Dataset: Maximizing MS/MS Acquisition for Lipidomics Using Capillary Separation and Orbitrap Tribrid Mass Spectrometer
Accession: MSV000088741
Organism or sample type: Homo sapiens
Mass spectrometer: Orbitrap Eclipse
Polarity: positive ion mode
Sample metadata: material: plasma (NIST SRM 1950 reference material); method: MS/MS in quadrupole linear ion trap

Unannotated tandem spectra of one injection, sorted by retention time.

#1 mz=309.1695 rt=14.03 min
m/z (Th) | 56.9851 | 58.9641 | 81.0500 | 83.0180 | 85.0500 | 95.0871 | 123.0231 | 164.9720 | 193.0440 | 207.0600 | 225.1660 | 253.1670 | 291.2260 | 309.1740
height | 0.404 | 0.762 | 0.072 | 0.167 | 0.072 | 0.111 | 0.418 | 0.092 | 0.074 | 0.099 | 0.099 | 0.193 | 0.106 | 1.000

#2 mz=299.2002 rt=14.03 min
m/z (Th) | 56.9771 | 71.0181 | 81.1021 | 85.0271 | 95.0730 | 99.0910 | 107.0510 | 133.0981 | 135.1700 | 161.0690 | 211.1620 | 253.1980 | 281.0601 | 283.0020
height | 0.424 | 0.161 | 0.193 | 0.169 | 0.276 | 0.165 | 0.174 | 0.184 | 0.163 | 0.166 | 0.396 | 0.467 | 1.000 | 0.393

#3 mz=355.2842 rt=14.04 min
m/z (Th) | 57.0430 | 72.9761 | 85.0070 | 91.0520 | 95.0780 | 119.0691 | 149.0430 | 165.0410 | 249.1650 | 267.2360 | 268.9720 | 281.1151 | 285.0431 | 337.1880
height | 0.196 | 0.731 | 0.087 | 0.617 | 0.103 | 0.221 | 0.081 | 0.104 | 0.081 | 0.131 | 0.177 | 0.099 | 1.000 | 0.102

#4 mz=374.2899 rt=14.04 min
m/z (Th) | 67.0560 | 81.0240 | 85.0850 | 91.0820 | 95.0620 | 113.1020 | 143.0220 | 191.1980 | 202.0291 | 213.1250 | 227.1440 | 255.2650 | 279.1820 | 356.1880
height | 0.953 | 0.500 | 0.931 | 0.393 | 0.379 | 1.000 | 0.398 | 0.626 | 0.465 | 0.392 | 0.464 | 0.696 | 0.420 | 0.441

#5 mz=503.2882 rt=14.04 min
m/z (Th) | 88.0090 | 89.1170 | 121.0650 | 123.1640 | 124.0871 | 136.0320 | 149.0230 | 165.0211 | 175.0371 | 286.1630 | 298.8600 | 299.2600 | 338.9630 | 415.1340
height | 0.121 | 0.062 | 0.136 | 0.115 | 0.077 | 0.397 | 0.062 | 1.000 | 0.056 | 0.079 | 0.099 | 0.091 | 0.064 | 0.067

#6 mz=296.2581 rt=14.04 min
m/z (Th) | 56.9760 | 59.0210 | 72.9840 | 74.0570 | 86.9530 | 91.0800 | 92.0570 | 95.0280 | 222.0520 | 225.0960 | 226.0930 | 227.0260 | 227.9641 | 250.1690
height | 0.084 | 0.027 | 0.222 | 0.072 | 0.029 | 0.270 | 0.088 | 0.036 | 0.039 | 0.452 | 1.000 | 0.091 | 0.127 | 0.030

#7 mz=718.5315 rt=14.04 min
m/z (Th) | 71.0570 | 80.9540 | 82.9501 | 88.9980 | 133.0620 | 139.0350 | 177.0490 | 183.9860 | 357.0921 | 380.1301 | 424.1431 | 449.2761 | 567.7040 | 656.0660
height | 0.203 | 0.119 | 0.105 | 0.677 | 1.000 | 0.146 | 0.327 | 0.271 | 0.150 | 0.138 | 0.150 | 0.108 | 0.114 | 0.118

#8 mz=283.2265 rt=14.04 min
m/z (Th) | 54.9191 | 57.0251 | 69.0550 | 70.9661 | 83.0370 | 88.1040 | 95.0360 | 109.0860 | 111.1330 | 142.0170 | 177.0971 | 227.0101 | 265.2050 | 269.0400
height | 0.113 | 0.075 | 0.045 | 0.032 | 0.048 | 0.363 | 0.029 | 0.041 | 0.027 | 1.000 | 0.028 | 0.048 | 0.049 | 0.029

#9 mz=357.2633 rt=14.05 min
m/z (Th) | 57.0191 | 66.9780 | 73.0221 | 80.9900 | 85.0420 | 91.1030 | 95.0061 | 97.0730 | 109.1090 | 121.1340 | 123.1360 | 286.9670 | 287.3240 | 339.0500
height | 0.567 | 0.439 | 1.000 | 0.473 | 0.436 | 0.952 | 0.560 | 0.369 | 0.375 | 0.434 | 0.411 | 0.972 | 0.572 | 0.435

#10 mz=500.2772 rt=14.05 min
m/z (Th) | 55.9421 | 74.0400 | 88.9530 | 91.0780 | 94.9621 | 117.0791 | 119.0980 | 133.0390 | 173.0131 | 300.1310 | 357.2561 | 359.2700 | 429.2910 | 440.2350
height | 0.100 | 0.382 | 0.105 | 0.109 | 0.137 | 0.115 | 0.204 | 0.251 | 0.111 | 0.096 | 0.100 | 1.000 | 0.163 | 0.099

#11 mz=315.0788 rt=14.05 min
m/z (Th) | 56.9921 | 80.9520 | 91.0530 | 92.1230 | 93.1030 | 97.0720 | 121.0680 | 139.1570 | 149.0040 | 150.0470 | 150.9380 | 187.0320 | 203.1010 | 227.0380
height | 0.165 | 0.133 | 1.000 | 0.648 | 0.217 | 0.125 | 0.209 | 0.334 | 0.466 | 0.295 | 0.330 | 0.378 | 0.244 | 0.150

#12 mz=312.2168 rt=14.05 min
m/z (Th) | 56.9621 | 73.0421 | 74.0150 | 97.0350 | 123.1090 | 221.0580 | 222.0901 | 225.0830 | 226.0560 | 227.0721 | 239.0850 | 240.1380 | 249.1691 | 267.1680
height | 0.277 | 0.298 | 0.160 | 0.140 | 0.141 | 0.379 | 0.761 | 0.373 | 0.394 | 0.138 | 0.526 | 1.000 | 0.206 | 0.133

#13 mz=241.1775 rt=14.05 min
m/z (Th) | 56.9790 | 66.9451 | 81.0610 | 88.0680 | 108.1030 | 109.0291 | 121.0861 | 157.0441 | 157.9081 | 168.0331 | 169.0671 | 200.0470 | 214.0751 | 224.1041
height | 1.000 | 0.418 | 0.516 | 0.910 | 0.367 | 0.557 | 0.392 | 0.341 | 0.429 | 0.395 | 0.352 | 0.995 | 0.347 | 0.444

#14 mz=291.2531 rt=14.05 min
m/z (Th) | 56.9871 | 71.0760 | 85.0521 | 95.0730 | 109.0330 | 120.9570 | 123.0900 | 175.0950 | 197.0031 | 199.1250 | 231.1780 | 249.1631 | 255.1951 | 273.2701
height | 0.710 | 0.446 | 1.000 | 0.377 | 0.577 | 0.958 | 0.860 | 0.305 | 0.336 | 0.323 | 0.277 | 0.503 | 0.493 | 0.776

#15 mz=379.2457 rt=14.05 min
m/z (Th) | 56.9810 | 70.9820 | 83.0721 | 85.0560 | 89.0660 | 122.9950 | 132.9811 | 148.9970 | 208.9981 | 232.0490 | 267.0480 | 319.1750 | 323.1381 | 361.1541
height | 0.636 | 0.613 | 0.343 | 0.908 | 1.000 | 0.406 | 0.836 | 0.309 | 0.314 | 0.399 | 0.631 | 0.735 | 0.580 | 0.708

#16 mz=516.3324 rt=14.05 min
m/z (Th) | 81.0710 | 97.0560 | 102.1220 | 119.0490 | 133.0530 | 134.9940 | 151.0131 | 183.9590 | 281.0630 | 322.3221 | 415.3450 | 427.1480 | 456.1660 | 498.2290
height | 0.023 | 0.028 | 1.000 | 0.294 | 0.022 | 0.026 | 0.027 | 0.053 | 0.031 | 0.032 | 0.026 | 0.057 | 0.023 | 0.065

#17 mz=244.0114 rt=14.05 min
m/z (Th) | 54.9230 | 57.0550 | 61.9721 | 72.9020 | 81.0360 | 83.0431 | 85.0090 | 112.0170 | 159.9040 | 161.9710 | 188.0381 | 215.9260 | 226.1770 | 229.1001
height | 0.781 | 0.114 | 0.139 | 0.226 | 0.082 | 1.000 | 0.136 | 0.109 | 0.323 | 0.092 | 0.164 | 0.166 | 0.202 | 0.108

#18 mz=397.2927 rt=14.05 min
m/z (Th) | 56.9570 | 69.0810 | 81.0780 | 83.0780 | 84.9950 | 89.0060 | 95.0721 | 119.0280 | 123.0631 | 133.0921 | 135.1021 | 199.0341 | 207.1640 | 379.2140
height | 0.059 | 0.057 | 0.047 | 0.049 | 0.094 | 0.084 | 0.084 | 1.000 | 0.059 | 0.214 | 0.254 | 0.056 | 0.080 | 0.071

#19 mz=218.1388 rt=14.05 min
m/z (Th) | 54.9780 | 55.9251 | 83.0800 | 84.0471 | 100.0900 | 101.0930 | 111.0141 | 111.9771 | 130.0700 | 155.0251 | 156.0630 | 174.0240 | 190.0110 | 203.1840
height | 0.137 | 0.089 | 0.128 | 0.141 | 1.000 | 0.143 | 0.209 | 0.336 | 0.092 | 0.136 | 0.448 | 0.269 | 0.084 | 0.137

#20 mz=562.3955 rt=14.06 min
m/z (Th) | 89.0500 | 119.0080 | 123.1650 | 133.1521 | 135.1321 | 177.2111 | 219.2120 | 241.1611 | 263.2370 | 264.0861 | 345.0780 | 503.2711 | 545.3170 | 546.3901
height | 0.648 | 0.501 | 0.208 | 1.000 | 0.201 | 0.239 | 0.244 | 0.236 | 0.449 | 0.474 | 0.219 | 0.171 | 0.179 | 0.304

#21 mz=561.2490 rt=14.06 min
m/z (Th) | 81.0020 | 111.0160 | 119.1151 | 132.9910 | 241.1450 | 243.1470 | 312.8051 | 341.2671 | 357.0800 | 411.1511 | 501.3531 | 526.3110 | 543.2131 | 543.5330
height | 0.041 | 0.032 | 0.417 | 1.000 | 0.059 | 0.068 | 0.034 | 0.038 | 0.039 | 0.068 | 0.034 | 0.035 | 0.062 | 0.036

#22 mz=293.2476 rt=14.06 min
m/z (Th) | 56.9530 | 69.0421 | 71.0900 | 81.0790 | 84.9650 | 95.0871 | 101.0601 | 111.0930 | 123.0151 | 149.0280 | 197.0450 | 237.0720 | 257.1890 | 275.1471
height | 0.027 | 0.011 | 0.015 | 0.014 | 0.012 | 0.017 | 0.065 | 0.011 | 1.000 | 0.068 | 0.143 | 0.017 | 0.014 | 0.015

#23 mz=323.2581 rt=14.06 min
m/z (Th) | 56.9770 | 69.0760 | 71.0510 | 95.0591 | 99.0370 | 109.0610 | 111.0891 | 121.0551 | 123.0970 | 135.1680 | 149.0760 | 210.9931 | 267.1631 | 305.1371
height | 0.396 | 0.193 | 0.166 | 0.487 | 0.228 | 0.266 | 0.188 | 0.284 | 0.542 | 0.258 | 0.204 | 0.169 | 1.000 | 0.428

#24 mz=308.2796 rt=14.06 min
m/z (Th) | 44.9301 | 56.9750 | 58.9990 | 71.0570 | 73.0010 | 85.1110 | 86.9591 | 88.9461 | 101.0561 | 120.9690 | 123.1500 | 133.0421 | 151.0141 | 290.2640
height | 0.171 | 0.901 | 0.421 | 0.621 | 0.230 | 0.888 | 0.173 | 0.740 | 1.000 | 0.303 | 0.179 | 0.189 | 0.919 | 0.246

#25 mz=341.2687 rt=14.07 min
m/z (Th) | 54.9180 | 56.9720 | 71.0270 | 72.9921 | 81.0930 | 91.1121 | 95.0521 | 99.0641 | 109.1370 | 123.0641 | 285.0720 | 305.2930 | 323.2350 | 324.8990
height | 0.089 | 0.072 | 0.070 | 0.791 | 0.113 | 0.760 | 0.097 | 1.000 | 0.068 | 0.105 | 0.081 | 0.069 | 0.112 | 0.337

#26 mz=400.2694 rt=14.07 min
m/z (Th) | 56.9331 | 71.0560 | 83.0810 | 85.0530 | 88.0331 | 101.0800 | 111.0501 | 119.0780 | 120.0611 | 128.9921 | 182.1030 | 199.0340 | 249.1370 | 277.1930
height | 0.426 | 0.491 | 0.230 | 0.348 | 1.000 | 0.310 | 0.353 | 0.612 | 0.271 | 0.328 | 0.256 | 0.543 | 0.298 | 0.415

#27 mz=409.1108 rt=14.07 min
m/z (Th) | 81.0831 | 121.1310 | 123.1640 | 132.9591 | 197.1031 | 228.9420 | 238.9130 | 271.0330 | 331.2080 | 335.2831 | 349.1650 | 353.0800 | 373.1220 | 391.3370
height | 0.131 | 0.082 | 0.166 | 0.079 | 0.187 | 1.000 | 0.204 | 0.971 | 0.112 | 0.152 | 0.289 | 0.113 | 0.108 | 0.272

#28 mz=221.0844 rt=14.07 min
m/z (Th) | 57.0441 | 69.0701 | 72.9201 | 74.9981 | 81.0090 | 91.0691 | 93.0260 | 95.0370 | 109.1370 | 121.0840 | 148.9931 | 176.9540 | 181.0830 | 208.9960
height | 0.090 | 0.043 | 0.200 | 0.081 | 0.041 | 0.203 | 0.130 | 0.048 | 0.037 | 0.068 | 1.000 | 0.074 | 0.042 | 0.100

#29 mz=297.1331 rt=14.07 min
m/z (Th) | 55.0160 | 56.9891 | 73.0980 | 80.9910 | 91.0770 | 93.0790 | 95.0090 | 133.1181 | 225.0910 | 226.0320 | 227.0070 | 279.2061 | 280.9660 | 282.9930
height | 0.175 | 0.245 | 0.277 | 0.170 | 0.270 | 0.136 | 0.140 | 0.438 | 0.441 | 0.193 | 1.000 | 0.198 | 0.181 | 0.302

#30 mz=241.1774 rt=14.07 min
m/z (Th) | 57.0430 | 81.0830 | 95.0930 | 102.0900 | 105.0620 | 113.0831 | 123.1531 | 131.0840 | 143.1370 | 159.0751 | 164.9650 | 187.1790 | 201.1160 | 202.0931
height | 0.535 | 0.393 | 0.386 | 0.882 | 1.000 | 0.294 | 0.585 | 0.238 | 0.351 | 0.336 | 0.433 | 0.240 | 0.456 | 0.259

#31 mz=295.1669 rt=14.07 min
m/z (Th) | 56.9470 | 73.0110 | 90.9721 | 95.0490 | 123.0920 | 133.1270 | 137.0461 | 165.0030 | 221.0840 | 224.9890 | 227.0130 | 249.2050 | 277.2010 | 295.1641
height | 0.074 | 0.221 | 0.215 | 0.021 | 0.024 | 0.031 | 0.027 | 0.024 | 0.039 | 1.000 | 0.164 | 0.022 | 0.024 | 0.102

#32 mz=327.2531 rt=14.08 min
m/z (Th) | 56.9390 | 67.0900 | 85.0390 | 98.8960 | 109.1430 | 152.9241 | 171.0901 | 174.9510 | 214.9980 | 229.1110 | 233.0140 | 250.9400 | 271.2291 | 309.1460
height | 0.111 | 0.094 | 0.095 | 1.000 | 0.092 | 0.206 | 0.117 | 0.176 | 0.108 | 0.117 | 0.313 | 0.164 | 0.119 | 0.123

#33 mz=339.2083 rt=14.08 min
m/z (Th) | 57.0150 | 66.9810 | 69.0700 | 83.0510 | 85.0920 | 95.0571 | 97.0561 | 109.0890 | 111.1530 | 113.0491 | 226.9731 | 279.1810 | 283.0910 | 321.3330
height | 0.368 | 0.442 | 0.215 | 0.223 | 0.414 | 0.384 | 0.278 | 0.192 | 0.297 | 0.331 | 0.440 | 0.215 | 1.000 | 0.380

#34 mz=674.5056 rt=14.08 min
m/z (Th) | 71.0560 | 83.0880 | 85.1101 | 87.0821 | 89.0410 | 96.9690 | 119.1181 | 133.0500 | 177.0721 | 371.2541 | 448.3751 | 459.2471 | 633.6980 | 657.5460
height | 0.527 | 0.256 | 0.392 | 0.178 | 1.000 | 0.130 | 0.155 | 0.998 | 0.420 | 0.150 | 0.133 | 0.120 | 0.118 | 0.104

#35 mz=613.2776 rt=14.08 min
m/z (Th) | 119.0441 | 133.0070 | 180.0860 | 223.1231 | 284.0360 | 299.2880 | 301.2550 | 335.0380 | 335.3970 | 356.1140 | 357.0021 | 357.9710 | 553.4410 | 595.1490
height | 0.393 | 0.274 | 0.165 | 0.168 | 0.227 | 0.167 | 0.424 | 1.000 | 0.657 | 0.499 | 0.264 | 0.629 | 0.291 | 0.264

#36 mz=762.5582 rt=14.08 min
m/z (Th) | 83.0270 | 85.0900 | 87.0631 | 88.9820 | 132.9720 | 177.0971 | 301.0290 | 357.7131 | 431.2041 | 449.4351 | 450.2621 | 547.4150 | 718.3630 | 745.5140
height | 0.337 | 0.346 | 0.145 | 0.703 | 1.000 | 0.245 | 0.164 | 0.130 | 0.249 | 0.590 | 0.383 | 0.178 | 0.146 | 0.174

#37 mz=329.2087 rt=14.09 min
m/z (Th) | 97.0051 | 98.9990 | 123.1041 | 129.0470 | 137.0890 | 174.9400 | 187.0800 | 199.1420 | 221.0520 | 222.0820 | 239.9770 | 269.1770 | 273.0370 | 311.2760
height | 0.126 | 1.000 | 0.063 | 0.062 | 0.064 | 0.127 | 0.418 | 0.063 | 0.071 | 0.142 | 0.212 | 0.136 | 0.067 | 0.092

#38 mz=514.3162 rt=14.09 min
m/z (Th) | 83.0150 | 88.0850 | 100.0960 | 119.0490 | 123.1370 | 184.0030 | 202.1100 | 284.0821 | 285.1281 | 310.2340 | 407.3060 | 455.2470 | 461.6590 | 514.3220
height | 0.082 | 0.161 | 1.000 | 0.294 | 0.089 | 0.150 | 0.064 | 0.114 | 0.077 | 0.376 | 0.115 | 0.164 | 0.077 | 0.837

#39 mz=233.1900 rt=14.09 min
m/z (Th) | 57.0211 | 58.9540 | 105.1000 | 107.0830 | 108.9931 | 121.0520 | 131.0491 | 135.1741 | 144.9901 | 149.0890 | 173.0870 | 177.0130 | 215.0811 | 218.1060
height | 0.468 | 0.237 | 0.309 | 0.298 | 0.298 | 0.244 | 0.207 | 0.354 | 0.228 | 0.309 | 0.231 | 0.342 | 0.387 | 1.000

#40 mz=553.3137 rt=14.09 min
m/z (Th) | 222.0690 | 223.1340 | 223.9561 | 224.9860 | 228.0520 | 239.0830 | 240.0320 | 241.1570 | 242.0861 | 297.0870 | 301.0510 | 311.2450 | 335.1300 | 370.9771
height | 0.122 | 0.098 | 0.092 | 0.128 | 0.077 | 0.172 | 0.164 | 0.260 | 0.083 | 0.090 | 0.104 | 0.116 | 1.000 | 0.095

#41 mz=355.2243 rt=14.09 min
m/z (Th) | 54.9730 | 57.0260 | 72.9771 | 82.9881 | 91.0141 | 95.0990 | 119.0691 | 149.0690 | 199.1340 | 269.0301 | 285.0951 | 298.8970 | 299.2851 | 337.2100
height | 0.066 | 0.175 | 0.675 | 0.097 | 0.644 | 0.073 | 0.216 | 0.073 | 0.158 | 0.146 | 1.000 | 0.063 | 0.064 | 0.119

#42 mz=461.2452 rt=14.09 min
m/z (Th) | 119.0370 | 148.9730 | 166.9910 | 224.9361 | 227.0030 | 239.0021 | 241.1681 | 255.0970 | 285.1170 | 301.0781 | 331.1250 | 387.1620 | 405.1771 | 443.2061
height | 0.139 | 0.094 | 0.103 | 0.114 | 0.095 | 0.076 | 0.123 | 0.077 | 0.076 | 0.132 | 0.222 | 1.000 | 0.063 | 0.077

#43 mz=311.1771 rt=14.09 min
m/z (Th) | 57.0090 | 73.0370 | 83.0601 | 91.0301 | 97.0621 | 199.0540 | 221.1651 | 225.0141 | 226.9951 | 237.0880 | 239.0660 | 251.0750 | 255.0480 | 293.2310
height | 0.094 | 0.162 | 0.045 | 0.194 | 0.036 | 0.105 | 0.710 | 0.370 | 0.088 | 0.052 | 1.000 | 0.049 | 0.260 | 0.058

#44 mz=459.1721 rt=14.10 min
m/z (Th) | 119.0650 | 149.0131 | 167.0280 | 216.1330 | 221.0010 | 225.0311 | 225.9760 | 239.0490 | 240.0590 | 241.1900 | 242.1830 | 246.1021 | 300.1100 | 370.0190
height | 1.000 | 0.390 | 0.365 | 0.388 | 0.352 | 0.463 | 0.411 | 0.389 | 0.284 | 0.648 | 0.624 | 0.317 | 0.459 | 0.212

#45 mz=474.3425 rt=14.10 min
m/z (Th) | 88.9900 | 119.0281 | 120.0560 | 121.0170 | 122.0481 | 123.1560 | 124.1470 | 133.1390 | 134.0981 | 177.0741 | 263.1850 | 360.3121 | 457.2250 | 458.2280
height | 1.000 | 0.849 | 0.417 | 0.542 | 0.362 | 0.846 | 0.461 | 0.835 | 0.508 | 0.359 | 0.473 | 0.686 | 0.522 | 0.682

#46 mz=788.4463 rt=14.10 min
m/z (Th) | 83.0831 | 123.1240 | 136.1371 | 184.0850 | 202.0011 | 248.1450 | 324.2960 | 356.1760 | 371.1121 | 383.3071 | 397.4571 | 419.1950 | 725.3381 | 752.4341
height | 0.095 | 0.409 | 0.141 | 0.204 | 0.376 | 0.102 | 0.116 | 0.104 | 1.000 | 0.275 | 0.261 | 0.703 | 0.171 | 0.242

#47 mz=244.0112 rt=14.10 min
m/z (Th) | 69.0340 | 83.0161 | 84.0320 | 97.0670 | 101.0461 | 102.0400 | 109.0670 | 111.0730 | 115.0950 | 123.0281 | 162.1401 | 218.0630 | 228.0090 | 231.0930
height | 0.721 | 0.141 | 0.138 | 0.161 | 0.134 | 0.147 | 0.198 | 0.115 | 1.000 | 0.126 | 0.160 | 0.140 | 0.147 | 0.126

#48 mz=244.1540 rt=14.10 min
m/z (Th) | 54.9761 | 57.9471 | 61.9610 | 72.8961 | 83.0731 | 84.9560 | 111.9741 | 158.0660 | 159.9070 | 188.0730 | 215.8520 | 216.2071 | 226.0380 | 227.2460
height | 0.772 | 0.076 | 0.089 | 0.197 | 1.000 | 0.110 | 0.100 | 0.087 | 0.420 | 0.199 | 0.064 | 0.083 | 0.172 | 0.063

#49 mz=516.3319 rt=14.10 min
m/z (Th) | 102.1130 | 119.0701 | 123.0720 | 136.1230 | 149.0721 | 202.0530 | 216.1241 | 221.0960 | 225.0070 | 239.0581 | 368.4330 | 379.1980 | 485.1761 | 499.3450
height | 1.000 | 0.475 | 0.560 | 0.621 | 0.247 | 0.621 | 0.273 | 0.296 | 0.440 | 0.443 | 0.225 | 0.322 | 0.279 | 0.415

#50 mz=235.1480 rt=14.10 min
m/z (Th) | 56.9520 | 81.0810 | 95.0670 | 105.0780 | 109.0300 | 119.1210 | 123.0820 | 133.1590 | 143.0630 | 147.1221 | 175.1310 | 179.1040 | 217.1940 | 220.1930
height | 1.000 | 0.068 | 0.082 | 0.077 | 0.070 | 0.056 | 0.110 | 0.064 | 0.069 | 0.043 | 0.047 | 0.911 | 0.062 | 0.058

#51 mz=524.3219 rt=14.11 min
m/z (Th) | 56.0741 | 80.9830 | 86.1050 | 115.0210 | 133.0170 | 138.1190 | 184.0470 | 195.0370 | 202.0370 | 255.1281 | 270.1801 | 359.1430 | 383.2291 | 489.3320
height | 0.567 | 0.478 | 0.345 | 0.260 | 0.217 | 0.580 | 0.575 | 0.212 | 0.220 | 1.000 | 0.279 | 0.500 | 0.274 | 0.257

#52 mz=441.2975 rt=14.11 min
m/z (Th) | 56.9140 | 70.9780 | 85.0770 | 89.1081 | 90.0590 | 99.0161 | 119.0370 | 123.0460 | 133.0690 | 134.0251 | 177.0481 | 181.0540 | 352.0230 | 424.3671
height | 0.091 | 0.095 | 0.086 | 0.235 | 0.046 | 1.000 | 0.843 | 0.095 | 0.246 | 0.068 | 0.055 | 0.080 | 0.289 | 0.091

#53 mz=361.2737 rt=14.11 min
m/z (Th) | 56.9140 | 81.0021 | 90.9690 | 95.0280 | 105.0870 | 123.0370 | 129.0161 | 135.0221 | 138.9721 | 156.9161 | 163.1351 | 185.0450 | 305.1161 | 343.1760
height | 0.068 | 0.050 | 0.041 | 0.037 | 0.048 | 0.081 | 1.000 | 0.037 | 0.036 | 0.094 | 0.038 | 0.558 | 0.038 | 0.112

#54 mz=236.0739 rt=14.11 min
m/z (Th) | 56.9501 | 57.9660 | 70.9900 | 76.9960 | 88.9911 | 95.0680 | 105.0650 | 109.0411 | 141.0400 | 179.1010 | 180.1380 | 218.2490 | 219.0741 | 220.9430
height | 0.441 | 0.113 | 0.075 | 0.076 | 0.196 | 0.429 | 0.082 | 0.045 | 0.499 | 0.084 | 0.327 | 0.048 | 1.000 | 0.046

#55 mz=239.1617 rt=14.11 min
m/z (Th) | 56.9470 | 68.9530 | 72.9680 | 89.1050 | 91.0561 | 95.0080 | 105.0620 | 119.0650 | 123.0860 | 133.0720 | 137.0011 | 183.0280 | 197.0881 | 221.1201
height | 0.093 | 0.051 | 0.088 | 0.054 | 0.332 | 0.064 | 0.095 | 1.000 | 0.074 | 0.041 | 0.048 | 0.042 | 0.043 | 0.245

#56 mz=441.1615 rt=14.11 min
m/z (Th) | 56.9240 | 71.0570 | 84.9960 | 89.0441 | 99.0250 | 119.0680 | 123.0581 | 133.0760 | 177.1130 | 283.0970 | 284.3231 | 352.0830 | 423.1041 | 424.0131
height | 0.067 | 0.108 | 0.070 | 0.263 | 1.000 | 0.931 | 0.077 | 0.173 | 0.069 | 0.067 | 0.079 | 0.382 | 0.107 | 0.073

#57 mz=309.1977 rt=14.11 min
m/z (Th) | 57.0310 | 58.9571 | 81.0271 | 83.0670 | 95.0611 | 123.0720 | 164.9971 | 179.1700 | 197.0310 | 207.1570 | 249.0951 | 253.0160 | 291.2780 | 309.1931
height | 0.312 | 0.465 | 0.054 | 0.103 | 0.051 | 0.162 | 0.049 | 0.052 | 0.058 | 0.065 | 0.044 | 0.518 | 0.059 | 1.000

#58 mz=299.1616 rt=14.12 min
m/z (Th) | 54.9220 | 56.9740 | 69.0400 | 80.9700 | 83.0610 | 95.0460 | 123.1521 | 133.1400 | 187.0690 | 211.1371 | 243.0160 | 253.0690 | 281.0941 | 283.0530
height | 0.222 | 0.465 | 0.194 | 0.228 | 0.252 | 0.251 | 0.233 | 0.261 | 0.424 | 0.287 | 0.199 | 0.452 | 1.000 | 0.384

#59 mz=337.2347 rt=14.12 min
m/z (Th) | 56.9431 | 81.1120 | 83.0410 | 95.0571 | 109.0711 | 121.1050 | 123.0770 | 135.1650 | 137.1230 | 221.1640 | 277.2430 | 281.1340 | 309.1391 | 319.2170
height | 0.372 | 0.406 | 0.492 | 0.672 | 0.410 | 0.295 | 0.506 | 0.284 | 0.296 | 0.398 | 0.585 | 0.856 | 0.303 | 1.000

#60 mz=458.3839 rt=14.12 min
m/z (Th) | 81.0750 | 89.0981 | 109.1050 | 119.1230 | 127.1530 | 137.1501 | 152.9950 | 180.9641 | 185.1760 | 199.2250 | 203.1070 | 231.0900 | 241.0820 | 440.3000
height | 0.140 | 0.098 | 0.226 | 1.000 | 0.888 | 0.097 | 0.142 | 0.319 | 0.098 | 0.101 | 0.177 | 0.102 | 0.150 | 0.096

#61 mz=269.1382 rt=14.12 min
m/z (Th) | 54.9741 | 57.0110 | 69.0680 | 71.0060 | 81.1020 | 88.0680 | 97.0090 | 99.0400 | 100.0200 | 109.0711 | 138.0731 | 158.0970 | 213.9720 | 252.1181
height | 0.416 | 0.714 | 0.526 | 0.327 | 0.342 | 0.290 | 0.246 | 1.000 | 0.278 | 0.411 | 0.266 | 0.455 | 0.276 | 0.366

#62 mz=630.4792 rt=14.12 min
m/z (Th) | 71.0360 | 82.9641 | 85.1100 | 88.9431 | 100.0791 | 119.0200 | 123.1220 | 132.9651 | 177.0320 | 353.1880 | 415.3370 | 468.1750 | 570.4630 | 588.7081
height | 0.244 | 0.125 | 0.504 | 0.725 | 0.106 | 0.176 | 0.158 | 1.000 | 0.281 | 0.115 | 0.235 | 0.161 | 0.104 | 0.143

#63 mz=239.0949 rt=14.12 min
m/z (Th) | 44.9150 | 56.9741 | 57.9450 | 72.9910 | 91.0041 | 91.9510 | 95.0891 | 97.0470 | 110.0221 | 119.0571 | 120.0850 | 158.1640 | 183.8710 | 222.0110
height | 0.118 | 0.303 | 0.327 | 0.238 | 0.326 | 0.236 | 0.138 | 0.174 | 0.203 | 0.890 | 1.000 | 0.278 | 0.115 | 0.686

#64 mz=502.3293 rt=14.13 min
m/z (Th) | 74.0740 | 83.0120 | 86.0041 | 88.0260 | 106.9731 | 119.1160 | 123.0250 | 133.0780 | 201.2191 | 226.1560 | 247.2331 | 361.3061 | 484.2120 | 502.3360
height | 0.042 | 0.051 | 0.044 | 0.827 | 0.036 | 0.266 | 0.059 | 0.064 | 0.046 | 0.049 | 0.040 | 0.153 | 0.037 | 1.000

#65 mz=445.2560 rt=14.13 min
m/z (Th) | 71.0810 | 72.9660 | 91.0370 | 139.0310 | 149.0630 | 167.0090 | 185.1600 | 186.0740 | 203.1170 | 204.1380 | 223.0570 | 224.9801 | 340.9980 | 359.0090
height | 0.092 | 0.251 | 0.223 | 0.092 | 0.190 | 0.186 | 0.179 | 0.072 | 0.687 | 0.352 | 0.075 | 0.077 | 0.149 | 1.000

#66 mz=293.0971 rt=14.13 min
m/z (Th) | 57.0721 | 71.0430 | 88.9961 | 122.9940 | 124.0350 | 161.0511 | 164.9550 | 171.1001 | 179.0940 | 197.0140 | 197.9850 | 203.1790 | 221.1451 | 276.2561
height | 0.267 | 0.043 | 0.072 | 1.000 | 0.577 | 0.421 | 0.133 | 0.045 | 0.091 | 0.087 | 0.168 | 0.339 | 0.854 | 0.057

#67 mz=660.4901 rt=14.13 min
m/z (Th) | 85.0600 | 89.0870 | 117.1161 | 133.0291 | 177.0930 | 183.9170 | 229.1640 | 239.1250 | 273.1260 | 296.9450 | 313.0401 | 503.4940 | 618.3160 | 643.0660
height | 0.230 | 1.000 | 0.109 | 0.788 | 0.288 | 0.089 | 0.114 | 0.110 | 0.097 | 0.094 | 0.115 | 0.088 | 0.083 | 0.082

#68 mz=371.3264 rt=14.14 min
m/z (Th) | 56.9841 | 71.0370 | 73.0061 | 91.0321 | 101.0881 | 111.0270 | 129.0921 | 147.0390 | 149.0360 | 167.0690 | 268.2690 | 284.9970 | 301.0211 | 354.9530
height | 0.167 | 0.186 | 0.323 | 0.287 | 0.454 | 0.726 | 1.000 | 0.416 | 0.142 | 0.146 | 0.245 | 0.448 | 0.163 | 0.127

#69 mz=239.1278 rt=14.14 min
m/z (Th) | 57.0090 | 68.9060 | 73.0571 | 81.0680 | 88.9890 | 91.0350 | 95.1010 | 105.0461 | 109.0721 | 119.0220 | 123.1280 | 133.0910 | 183.1220 | 221.1201
height | 0.141 | 0.065 | 0.140 | 0.064 | 0.062 | 0.448 | 0.093 | 0.122 | 0.072 | 1.000 | 0.077 | 0.087 | 0.084 | 0.308

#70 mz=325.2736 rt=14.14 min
m/z (Th) | 56.9690 | 68.9560 | 81.0260 | 84.9941 | 95.0190 | 97.0251 | 109.1180 | 111.0210 | 123.1250 | 135.0110 | 137.0871 | 269.1440 | 289.1541 | 307.2470
height | 0.529 | 0.270 | 0.341 | 0.361 | 0.587 | 0.441 | 0.493 | 0.222 | 0.347 | 0.246 | 0.266 | 0.364 | 0.217 | 1.000

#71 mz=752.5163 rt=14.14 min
m/z (Th) | 87.0490 | 89.0410 | 133.0690 | 177.0840 | 183.9361 | 233.1300 | 255.2270 | 277.0670 | 321.3581 | 358.2341 | 544.9141 | 691.9830 | 734.3951 | 735.5130
height | 0.313 | 1.000 | 0.837 | 0.421 | 0.157 | 0.432 | 0.160 | 0.562 | 0.159 | 0.157 | 0.190 | 0.229 | 0.260 | 0.312

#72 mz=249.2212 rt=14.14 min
m/z (Th) | 57.0180 | 80.9680 | 95.0500 | 109.0240 | 118.1280 | 119.0790 | 133.1221 | 137.0161 | 148.9360 | 161.0980 | 164.9830 | 189.0101 | 193.1301 | 231.1740
height | 0.480 | 0.201 | 0.206 | 0.177 | 0.289 | 0.193 | 0.418 | 0.207 | 0.172 | 1.000 | 0.170 | 0.197 | 0.663 | 0.212

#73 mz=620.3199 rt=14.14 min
m/z (Th) | 87.0521 | 89.0110 | 121.0830 | 133.0430 | 164.9090 | 177.1110 | 184.0450 | 222.2070 | 277.2230 | 282.1441 | 321.1601 | 340.0881 | 395.2081 | 603.4761
height | 0.087 | 0.358 | 0.116 | 0.354 | 0.058 | 0.120 | 1.000 | 0.166 | 0.498 | 0.075 | 0.059 | 0.068 | 0.078 | 0.134

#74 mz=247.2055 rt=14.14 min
m/z (Th) | 56.9591 | 70.9951 | 95.0691 | 107.0150 | 109.1110 | 121.0880 | 122.9610 | 133.1020 | 135.0670 | 145.0600 | 149.1200 | 177.1230 | 205.0700 | 229.0700
height | 0.807 | 0.448 | 0.595 | 0.560 | 0.487 | 0.852 | 0.604 | 1.000 | 0.682 | 0.671 | 0.524 | 0.497 | 0.446 | 0.863

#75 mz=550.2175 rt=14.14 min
m/z (Th) | 154.9280 | 167.0720 | 220.9700 | 222.1091 | 223.0580 | 226.0380 | 227.0031 | 239.0450 | 240.0800 | 241.0560 | 297.0611 | 300.0921 | 311.2620 | 335.1060
height | 0.215 | 0.198 | 0.320 | 0.307 | 0.203 | 0.261 | 0.217 | 0.559 | 0.563 | 0.373 | 0.253 | 0.205 | 0.285 | 1.000

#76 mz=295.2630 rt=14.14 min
m/z (Th) | 57.0280 | 73.0411 | 91.1090 | 95.0950 | 122.9830 | 137.0660 | 165.0641 | 174.9871 | 221.0800 | 225.0480 | 226.9740 | 239.1820 | 249.1530 | 277.2010
height | 0.058 | 0.130 | 0.367 | 0.027 | 0.038 | 0.021 | 0.025 | 0.022 | 0.048 | 1.000 | 0.172 | 0.033 | 0.030 | 0.033

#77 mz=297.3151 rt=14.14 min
m/z (Th) | 56.9681 | 69.0040 | 72.9400 | 81.0281 | 91.0100 | 95.1100 | 133.1150 | 224.9000 | 226.0320 | 227.0630 | 229.1210 | 279.2180 | 281.1180 | 283.0461
height | 0.261 | 0.209 | 0.208 | 0.210 | 0.246 | 0.201 | 0.425 | 0.171 | 0.211 | 1.000 | 0.180 | 0.151 | 0.199 | 0.274

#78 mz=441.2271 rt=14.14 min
m/z (Th) | 56.9021 | 71.0031 | 89.0240 | 99.0411 | 119.0301 | 133.0110 | 134.0500 | 176.9450 | 181.1670 | 199.0070 | 283.1650 | 284.2491 | 352.2310 | 423.1860
height | 0.097 | 0.101 | 0.353 | 0.786 | 1.000 | 0.271 | 0.071 | 0.078 | 0.118 | 0.087 | 0.067 | 0.089 | 0.280 | 0.092

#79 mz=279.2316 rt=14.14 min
m/z (Th) | 54.9150 | 56.9851 | 58.0240 | 67.0290 | 68.9230 | 83.0120 | 95.0670 | 109.0860 | 118.9631 | 123.0220 | 149.0121 | 150.0170 | 151.0870 | 263.2650
height | 0.016 | 0.186 | 0.069 | 0.011 | 0.015 | 0.012 | 0.019 | 0.017 | 0.016 | 0.014 | 1.000 | 0.979 | 0.011 | 0.013

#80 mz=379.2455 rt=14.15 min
m/z (Th) | 57.0091 | 85.0590 | 88.9571 | 95.0071 | 109.1321 | 133.0320 | 150.9661 | 191.1110 | 194.8861 | 250.8370 | 264.1891 | 320.1771 | 362.0570 | 363.2761
height | 0.907 | 1.000 | 0.688 | 0.393 | 0.284 | 0.529 | 0.520 | 0.283 | 0.283 | 0.293 | 0.646 | 0.629 | 0.534 | 0.422

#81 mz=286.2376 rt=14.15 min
m/z (Th) | 54.9761 | 56.9430 | 68.9790 | 71.0690 | 81.0300 | 85.0271 | 95.1090 | 109.1010 | 123.0740 | 201.0860 | 251.1951 | 268.3370 | 269.2220 | 269.9671
height | 0.187 | 0.527 | 0.381 | 0.316 | 0.243 | 0.291 | 0.233 | 0.258 | 0.332 | 1.000 | 0.266 | 0.685 | 0.227 | 0.299

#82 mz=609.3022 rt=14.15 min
m/z (Th) | 73.0500 | 91.1170 | 119.1610 | 148.9260 | 166.9680 | 221.0050 | 239.0251 | 280.9520 | 285.1081 | 299.0831 | 355.0750 | 373.1090 | 414.9420 | 418.8810
height | 0.102 | 0.041 | 0.079 | 0.064 | 0.052 | 0.112 | 0.200 | 0.038 | 0.208 | 0.206 | 1.000 | 0.032 | 0.056 | 0.035

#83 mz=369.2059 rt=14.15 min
m/z (Th) | 73.0290 | 91.0960 | 119.0551 | 133.0350 | 149.0520 | 166.9671 | 224.9901 | 281.0610 | 283.0341 | 299.0300 | 327.1100
height | 0.016 | 0.024 | 1.000 | 0.018 | 0.199 | 0.175 | 0.014 | 0.037 | 0.013 | 0.236 | 0.064

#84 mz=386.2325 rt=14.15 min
m/z (Th) | 73.0420 | 85.0380 | 91.0950 | 101.0151 | 119.0971 | 135.1010 | 148.9310 | 222.1540 | 225.0560 | 225.9690 | 239.0580 | 240.0741 | 300.1140 | 369.1950
height | 0.055 | 0.048 | 0.053 | 0.048 | 1.000 | 0.147 | 0.060 | 0.065 | 0.201 | 0.205 | 0.078 | 0.132 | 0.061 | 0.063

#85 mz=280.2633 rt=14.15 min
m/z (Th) | 56.9861 | 58.0051 | 69.0400 | 80.9900 | 83.0250 | 95.1250 | 101.0911 | 119.1290 | 121.0111 | 145.9350 | 149.0070 | 149.9630 | 151.0900 | 175.9680
height | 0.198 | 0.062 | 0.024 | 0.031 | 0.017 | 0.037 | 0.016 | 0.025 | 0.013 | 0.013 | 1.000 | 0.963 | 0.016 | 0.020

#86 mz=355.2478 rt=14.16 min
m/z (Th) | 56.9880 | 72.9960 | 83.0011 | 91.0431 | 95.0770 | 119.1290 | 148.9681 | 165.0510 | 199.1071 | 249.2400 | 267.2160 | 268.9351 | 285.0180 | 337.1551
height | 0.153 | 0.626 | 0.069 | 0.577 | 0.063 | 0.152 | 0.066 | 0.062 | 0.086 | 0.093 | 0.065 | 0.157 | 1.000 | 0.086

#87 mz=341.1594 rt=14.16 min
m/z (Th) | 54.9630 | 56.9660 | 73.0120 | 81.0130 | 90.9670 | 99.0220 | 109.1080 | 173.0381 | 229.0650 | 269.1601 | 284.9430 | 285.2740 | 323.1150 | 325.0410
height | 0.197 | 0.065 | 0.836 | 0.079 | 0.807 | 1.000 | 0.068 | 0.057 | 0.082 | 0.072 | 0.060 | 0.097 | 0.140 | 0.325

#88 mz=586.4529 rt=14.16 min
m/z (Th) | 70.9640 | 85.0610 | 87.0030 | 89.0711 | 102.0110 | 117.0030 | 119.0180 | 133.0440 | 176.9860 | 221.0420 | 249.3080 | 371.1801 | 411.2301 | 569.3740
height | 0.304 | 0.258 | 0.218 | 0.963 | 0.197 | 0.182 | 0.235 | 1.000 | 0.343 | 0.139 | 0.154 | 0.191 | 0.172 | 0.153

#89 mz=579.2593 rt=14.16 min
m/z (Th) | 111.0371 | 119.0880 | 133.0710 | 133.9440 | 136.1530 | 183.9481 | 221.2760 | 241.0971 | 279.0731 | 301.1260 | 501.2111 | 523.3190 | 543.3560 | 561.4531
height | 0.053 | 0.155 | 1.000 | 0.069 | 0.063 | 0.055 | 0.053 | 0.058 | 0.107 | 0.628 | 0.067 | 0.062 | 0.065 | 0.110

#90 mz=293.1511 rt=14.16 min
m/z (Th) | 57.0200 | 95.0930 | 101.0200 | 113.0390 | 122.9850 | 149.0170 | 197.0550
height | 0.014 | 0.013 | 0.056 | 0.012 | 1.000 | 0.044 | 0.157

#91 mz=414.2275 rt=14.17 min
m/z (Th) | 69.0521 | 82.9680 | 97.0890 | 102.0470 | 119.0960 | 133.0211 | 135.0800 | 142.0370 | 156.9061 | 184.0161 | 247.1840 | 263.0521 | 343.1960 | 396.1120
height | 0.101 | 0.098 | 0.286 | 0.495 | 1.000 | 0.518 | 0.175 | 0.098 | 0.099 | 0.102 | 0.363 | 0.137 | 0.128 | 0.126
